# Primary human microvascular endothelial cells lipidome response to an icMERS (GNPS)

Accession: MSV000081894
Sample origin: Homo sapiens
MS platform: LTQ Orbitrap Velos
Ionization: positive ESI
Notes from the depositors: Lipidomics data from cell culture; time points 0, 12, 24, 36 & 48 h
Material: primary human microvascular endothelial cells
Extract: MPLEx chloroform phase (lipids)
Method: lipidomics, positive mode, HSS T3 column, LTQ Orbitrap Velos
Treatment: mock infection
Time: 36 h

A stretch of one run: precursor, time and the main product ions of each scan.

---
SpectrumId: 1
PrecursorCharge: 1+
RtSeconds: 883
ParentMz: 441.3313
x: [315.1484,334.8723,423.3101,291.1772,424.3690,391.8099,381.4051,385.1833,367.2840,133.0885,396.4540,432.9333,383.3249,216.2155]
relInt: [999,200,176,71,57,53,51,46,36,33,32,30,29,29]

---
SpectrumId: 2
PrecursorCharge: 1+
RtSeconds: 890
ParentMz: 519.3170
x: [519.3183,419.2299,483.3414,136.0521,456.3185,383.2530,379.1989,184.1692,453.3312,218.1302,100.0752,302.1956,182.1533,202.1073]
relInt: [999,235,105,73,48,39,34,25,18,17,16,16,9,8]

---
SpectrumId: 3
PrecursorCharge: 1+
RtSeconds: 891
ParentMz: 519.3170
x: [483.3647,419.2378,453.3839,501.3806,383.2206,456.3030,184.1927,302.1916,461.4116,484.2790,379.2794,449.1272,502.3486,407.3915]
relInt: [999,234,51,49,43,24,21,20,19,19,19,18,16,16]

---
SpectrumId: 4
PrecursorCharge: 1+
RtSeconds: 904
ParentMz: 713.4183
x: [216.0603,499.3166,298.1724,581.3828,416.1917,538.3643,159.0309,613.2399,500.3449,459.3326,367.2944,242.1150,695.3658,582.3804]
relInt: [999,996,611,490,138,65,64,48,45,35,28,26,26,26]

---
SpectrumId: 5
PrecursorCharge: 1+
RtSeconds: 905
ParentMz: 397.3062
x: [271.1606,379.2889,275.1847,351.2543,337.3089,355.3426,309.3586,361.3365,149.0970,341.2764,291.2699,323.2263,219.2090,380.3178]
relInt: [999,511,136,89,77,61,58,49,43,35,33,31,28,27]

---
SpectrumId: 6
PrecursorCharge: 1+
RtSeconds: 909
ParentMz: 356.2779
x: [227.1271,356.2813,165.0905,121.0643,133.0856,268.2054,320.2559,139.0750,209.1163,183.1006,147.0798,93.0701,338.3052,354.0642]
relInt: [999,553,515,345,176,59,54,52,47,32,28,19,14,13]

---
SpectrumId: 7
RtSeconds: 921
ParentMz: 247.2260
x: [107.0631,229.1209,89.0828,191.1754,177.1306,149.0930,163.1348,135.0622,124.0442,189.1578,219.1654,123.1275,185.2133,151.0703]
relInt: [999,236,219,217,141,89,86,72,41,39,38,37,36,24]

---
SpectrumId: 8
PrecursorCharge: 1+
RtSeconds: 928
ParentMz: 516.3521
x: [471.2971,499.3475,359.1772,404.3185,498.4943,377.4004,507.7064,481.2485,453.3621,277.2640,387.2267,140.1515,321.2295,373.3240]
relInt: [999,848,549,240,144,116,79,67,61,61,57,42,34,29]

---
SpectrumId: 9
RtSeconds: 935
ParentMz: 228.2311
x: [211.1743,193.1713,175.1257,210.1662,166.1341,97.1337,170.2080,154.9927,60.0678,85.0492,134.1214,129.1732,169.2196,70.9627]
relInt: [999,900,311,295,37,30,29,26,18,16,16,16,15,13]

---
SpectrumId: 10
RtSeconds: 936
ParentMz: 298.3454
x: [280.2610,281.2362,270.2916,263.2443,200.1681,245.2880,239.2610,262.2229,83.0823,238.2893,253.2411,97.1173,127.1103,252.3033]
relInt: [999,857,595,338,171,103,92,78,62,32,30,29,27,27]

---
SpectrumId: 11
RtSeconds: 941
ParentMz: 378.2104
x: [304.2314,303.2278,234.1537,233.1505,360.2935,350.3399,123.0801,279.7397,113.9106,128.0637,142.1224,141.9825,151.1104,112.0826]
relInt: [999,185,131,126,57,34,29,25,25,25,25,24,24,23]

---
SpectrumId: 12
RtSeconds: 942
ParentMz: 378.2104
x: [304.2163,360.2903,361.2820,332.2820,333.2167,228.1896,303.2510,350.3054,308.2107,320.2892,99.0862,318.2699,342.3192,294.3054]
relInt: [999,824,399,217,209,172,159,111,107,106,78,76,71,68]

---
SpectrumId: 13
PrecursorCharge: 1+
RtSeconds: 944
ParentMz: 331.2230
x: [261.1406,313.2776,303.2646,149.0778,209.1297,247.2198,191.2306,275.2528,271.2562,285.3460,205.1291,229.0991,233.1534,295.2583]
relInt: [999,180,76,46,44,36,35,31,30,28,28,28,24,22]

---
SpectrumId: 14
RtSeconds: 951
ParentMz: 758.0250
x: [740.4868,657.6544,227.1264,228.2333,646.5049,741.4985,339.9770,723.5026,739.4880,658.5590,722.4864,503.0078,645.4282,659.5920]
relInt: [999,735,582,441,426,417,414,383,361,284,215,194,179,145]

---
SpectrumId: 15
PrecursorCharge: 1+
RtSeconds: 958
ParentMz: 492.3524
x: [405.2447,380.2953,379.2715,474.2777,475.3030,492.3506,483.9636,392.7602,447.1429,137.9550,363.3302,429.3386,436.2306,418.3331]
relInt: [999,222,185,152,136,115,110,106,57,27,25,21,20,20]

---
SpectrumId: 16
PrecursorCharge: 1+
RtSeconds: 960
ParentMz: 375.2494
x: [291.1727,274.1847,259.1142,318.1720,317.2260,357.2577,331.2292,292.1629,358.2477,217.0959,290.3137,330.1694,301.1353,319.1573]
relInt: [999,639,295,178,173,103,65,58,45,37,37,31,30,28]

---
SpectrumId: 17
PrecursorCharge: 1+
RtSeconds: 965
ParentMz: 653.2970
x: [597.2892,541.2154,635.3622,579.3108,598.3268,369.1664,547.0099,636.5335,607.4466,542.1819,523.2485,551.2751]
relInt: [999,169,132,86,54,22,21,14,13,12,11,10]

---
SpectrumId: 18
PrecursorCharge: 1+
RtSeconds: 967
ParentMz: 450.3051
x: [405.1933,432.3382,395.2259,433.3366,392.3277,394.3438,406.0357,415.4163,227.1195,387.4137,377.3546,389.2785,276.9733,390.4060]
relInt: [999,567,238,222,99,87,69,59,49,46,42,40,39,34]

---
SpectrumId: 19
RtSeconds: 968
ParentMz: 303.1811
x: [246.9024,285.2423,190.8568,149.0997,219.1310,233.2089,245.2746,257.2153,215.1891,229.2436,201.1382,286.2227,163.0991,275.2342]
relInt: [999,665,437,136,108,74,65,58,58,55,55,52,49,46]

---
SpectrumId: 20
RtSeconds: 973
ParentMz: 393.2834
x: [376.2723,375.3249,271.2614,337.1681,281.1641,357.3325,335.3396,263.1508,347.3333,309.2394,319.3437,149.1323,374.3946,293.2336]
relInt: [999,445,40,34,28,27,25,25,23,18,18,17,13,13]

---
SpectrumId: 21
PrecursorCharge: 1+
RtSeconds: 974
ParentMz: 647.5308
x: [535.4550,508.4361,600.5910,629.5653,526.5215,547.7489,536.4597,563.5020,396.2639,630.5068,534.4849,509.4303,140.1221,460.4711]
relInt: [999,603,300,137,93,61,60,53,53,47,42,36,35,30]

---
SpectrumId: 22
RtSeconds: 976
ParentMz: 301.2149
x: [301.2188,217.1040,283.1932,245.1611,149.1443,255.1956,201.1006,189.0757,273.2405,243.2037,264.0689,179.1217,231.1703,173.1308]
relInt: [999,510,444,193,134,134,125,98,93,93,91,72,69,66]

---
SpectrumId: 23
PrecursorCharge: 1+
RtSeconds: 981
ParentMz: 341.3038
x: [219.1838,323.3399,285.2166,163.1555,135.1547,201.2343,324.3086,151.1512,283.2904,281.2132,257.2595,149.1303,191.1096,267.3062]
relInt: [999,483,149,89,75,72,68,62,45,44,39,37,36,29]

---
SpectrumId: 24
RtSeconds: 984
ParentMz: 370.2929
x: [353.2609,227.1152,314.2188,334.2967,315.1397,325.1924,351.7353,335.2958,328.3369,310.3744,241.2318,324.2283,307.0916,228.2257]
relInt: [999,842,82,71,61,59,47,43,42,42,33,25,23,18]

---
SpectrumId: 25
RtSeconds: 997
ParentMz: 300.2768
x: [282.3033,140.1542,263.9335,283.3125,239.2266,292.0242,240.3021,247.2983,265.2049,217.2122,272.2993,255.2888,109.1298,245.1635]
relInt: [999,814,553,391,356,131,87,66,59,52,45,40,34,32]

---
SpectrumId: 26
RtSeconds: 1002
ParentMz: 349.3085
x: [331.2932,291.2484,151.1588,149.1069,109.0988,235.2914,125.1414,133.1074,313.3686,293.2161,111.1510,97.1147,165.1505,332.3187]
relInt: [999,174,154,142,125,108,96,92,91,88,87,87,76,68]

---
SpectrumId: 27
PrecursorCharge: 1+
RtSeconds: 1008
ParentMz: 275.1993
x: [257.1779,191.1212,205.1282,219.1426,149.0924,177.0964,163.1707,135.0847,217.2254,201.1925,153.1038,151.1703,229.1953,203.1577]
relInt: [999,770,448,333,244,181,144,137,134,130,106,96,91,73]

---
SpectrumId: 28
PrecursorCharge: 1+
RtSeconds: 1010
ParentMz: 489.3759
x: [377.2559,471.4016,383.1641,293.1180,369.2565,335.2693,474.3735,472.4204,433.3233,229.0774,265.1947,378.2769,480.9227,247.2207]
relInt: [999,190,174,126,116,108,92,82,75,54,51,41,40,38]

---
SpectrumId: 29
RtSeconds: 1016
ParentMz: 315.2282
x: [297.2305,117.0400,259.2054,298.2175,149.0406,231.1575,233.1400,257.1805,193.1308,287.1181,209.0853,165.2132,255.2419,203.1621]
relInt: [999,622,386,354,232,199,189,182,179,176,159,135,132,121]

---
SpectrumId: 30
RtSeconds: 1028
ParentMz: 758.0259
x: [722.5670,740.6473,340.1658,646.6047,645.6530,741.5894,281.0745,739.7751,723.5402,255.2617,618.5543,660.7668,503.2808,659.6639]
relInt: [999,866,513,476,332,316,309,278,147,145,127,119,109,103]
